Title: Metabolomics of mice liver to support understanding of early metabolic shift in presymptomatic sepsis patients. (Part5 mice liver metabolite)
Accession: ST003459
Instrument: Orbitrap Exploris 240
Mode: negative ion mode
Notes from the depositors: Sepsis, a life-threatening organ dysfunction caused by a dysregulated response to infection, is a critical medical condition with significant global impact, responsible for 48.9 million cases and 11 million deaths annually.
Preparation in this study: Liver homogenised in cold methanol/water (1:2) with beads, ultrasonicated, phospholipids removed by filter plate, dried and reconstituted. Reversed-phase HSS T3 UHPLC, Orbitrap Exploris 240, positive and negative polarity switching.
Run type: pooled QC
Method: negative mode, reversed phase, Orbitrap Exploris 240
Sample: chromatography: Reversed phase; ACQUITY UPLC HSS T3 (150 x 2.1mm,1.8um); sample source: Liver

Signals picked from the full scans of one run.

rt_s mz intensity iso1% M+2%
726 235.827 3.9e4 - -
727 604.792 5.6e4 - -
727 610.810 4.7e4 - -
727 143.914 3.9e4 - -
728 304.915 4.5e4 - -
728 611.718 3.9e4 - -
728 102.934 8.3e4 - -
729 619.767 4.7e4 - -
730 216.883 5.6e4 - -
730 349.903 4.9e4 - -
730 224.908 4.3e4 - -
730 172.894 4.2e4 - -
732 738.768 4.5e4 - -
733 131.944 4.1e4 - -
733 407.879 3.9e4 - -
734 321.872 4.2e4 - -
734 228.897 3.9e4 - -
734 538.800 3.9e4 - -
736 204.018 4.3e4 - -
737 318.798 4.4e4 - -
738 175.962 6.5e4 - -
738 462.879 5.7e4 - -
738 518.831 3.9e4 - -
738 598.854 4.9e4 - -
738 216.870 4.2e4 - -
740 219.951 1.1e5 - -
740 426.829 4.2e4 - -
740 669.749 3.9e4 - -
741 327.831 4.8e4 - -
742 556.720 4.5e4 - -
742 154.974 3.9e4 - -
743 157.863 4.0e4 - -
743 507.876 4.0e4 - -
745 754.739 4.5e4 - -
746 357.922 4.9e4 - -
746 464.164 4.3e4 - -
746 561.865 3.9e4 - -
746 200.859 1.4e5 - -
746 183.856 1.0e5 - -
746 83.931 9.1e4 - -
746 165.894 4.6e4 - -
746 304.914 4.4e4 - -
746 143.914 4.2e4 - -
746 385.163 4.1e4 - -
746 350.858 4.0e4 - -
747 557.871 4.4e4 - -
748 294.869 5.0e4 - -
749 393.894 4.2e4 - -
750 657.717 3.9e4 - -
751 305.870 4.8e4 - -
753 324.835 5.3e4 - -
753 349.903 4.3e4 - -
754 250.884 4.7e4 - -
755 219.951 1.1e5 - -
755 162.934 4.4e4 - -
755 199.887 4.2e4 - -
756 312.837 6.4e4 - -
756 142.929 4.3e4 - -
756 259.872 4.1e4 - -
757 202.929 3.9e4 - -
757 188.888 4.9e4 - -
757 463.890 4.1e4 - -
758 474.781 4.4e4 - -
759 170.833 4.8e4 - -
759 304.916 3.9e4 - -
761 126.874 5.3e4 - -
761 146.884 4.8e4 - -
761 489.826 4.8e4 - -
761 209.919 4.3e4 - -
761 556.720 4.1e4 - -
762 285.853 5.1e4 - -
763 102.934 8.3e4 - -
765 223.902 1.6e5 - -
765 372.901 4.1e4 - -
765 384.874 3.9e4 - -
765 219.951 1.3e5 - -
766 550.799 5.6e4 - -
766 251.915 4.1e4 - -
767 201.867 6.3e4 - -
767 120.908 4.7e4 - -
767 544.818 3.9e4 - -
768 224.909 4.6e4 - -
768 166.994 4.0e4 - -
768 495.791 4.0e4 - -
768 793.691 4.0e4 - -
769 468.816 4.1e4 - -
769 206.855 4.0e4 - -
770 451.808 5.4e4 - -
771 527.808 4.9e4 - -
771 274.960 4.6e4 - -
771 294.880 5.7e4 - -
772 561.865 4.2e4 - -
773 688.753 5.9e4 - -
773 610.810 5.4e4 - -
773 289.895 4.8e4 - -
773 672.779 4.6e4 - -
774 133.904 5.0e4 - -
776 251.915 4.6e4 - -
776 297.925 4.5e4 - -
776 225.799 4.4e4 - -
776 186.934 4.3e4 - -
776 597.790 4.2e4 - -
776 142.929 4.2e4 - -
776 397.138 3.9e4 - -
777 212.911 1.1e5 - -
777 200.859 1.0e5 - -
777 235.827 5.9e4 - -
777 201.866 4.4e4 - -
777 136.892 4.2e4 - -
777 550.800 5.2e4 - -
777 398.887 4.0e4 - -
778 278.889 5.6e4 - -
778 233.890 4.7e4 - -
778 187.889 4.3e4 - -
778 199.887 4.1e4 - -
779 250.884 4.0e4 - -
780 454.135 2.5e5 32 64
780 474.193 1.1e5 28 -
780 487.170 6.7e4 - -
780 162.934 4.1e4 - -
780 464.164 2.2e5 27 31
780 477.141 7.2e4 - -
780 766.054 5.9e4 - -
780 365.884 4.1e4 - -
781 526.137 5.2e4 - -
781 159.887 4.3e4 - -
782 536.166 6.0e4 - -
782 121.923 4.7e4 - -
782 257.920 4.4e4 - -
783 598.855 4.2e4 - -
784 231.871 3.9e4 - -
785 184.890 4.3e4 - -
786 292.883 4.5e4 - -
786 123.902 2.2e5 - -
786 102.934 7.3e4 - -
787 514.894 6.6e4 - -
787 304.915 5.1e4 - -
787 204.018 4.4e4 - -
787 193.840 3.9e4 - -
788 576.863 5.4e4 - -
788 230.905 4.6e4 - -
790 754.740 4.4e4 - -
790 500.785 6.0e4 - -
790 302.874 4.8e4 - -
790 210.867 3.9e4 - -
791 104.929 4.5e4 - -
791 342.854 4.2e4 - -
792 312.836 6.6e4 - -
792 235.827 5.1e4 - -
792 385.163 5.0e4 - -
792 222.841 4.9e4 - -
792 136.892 4.4e4 - -
792 136.984 5.7e4 - -
793 738.767 4.2e4 - -
794 462.878 6.7e4 - -
794 162.934 5.1e4 - -
795 178.961 3.9e4 - -
795 218.868 3.9e4 - -
796 557.871 4.5e4 - -
796 619.767 3.9e4 - -
796 860.676 5.0e4 - -
798 610.810 4.0e4 - -
798 156.895 3.9e4 - -
800 308.864 4.4e4 - -
802 451.808 4.4e4 - -
802 259.872 4.1e4 - -
802 598.854 4.8e4 - -
802 193.839 4.0e4 - -
803 102.933 6.8e4 - -
803 327.832 4.8e4 - -
803 276.896 4.0e4 - -
803 219.951 1.5e5 - -
803 191.932 5.2e4 - -
804 123.902 2.9e5 - -
804 527.808 6.7e4 - -
804 597.790 5.6e4 - -
804 251.915 5.1e4 - -
804 244.884 4.2e4 - -
804 544.818 4.0e4 - -
805 182.902 4.6e4 - -
806 339.807 4.4e4 - -
806 209.919 3.9e4 - -
807 754.740 4.5e4 - -
808 372.901 4.7e4 - -
809 288.936 4.4e4 - -
809 157.863 4.3e4 - -
810 349.903 3.9e4 - -
811 525.771 4.4e4 - -
811 216.870 4.2e4 - -
811 778.710 4.1e4 - -
811 320.834 3.9e4 - -
811 241.914 1.2e5 - -
811 121.905 1.1e5 - -
811 183.856 1.0e5 - -
811 304.915 6.3e4 - -
811 573.789 5.4e4 - -
811 397.138 5.3e4 - -
811 384.874 4.2e4 - -
811 136.892 4.2e4 - -
812 102.934 9.0e4 - -
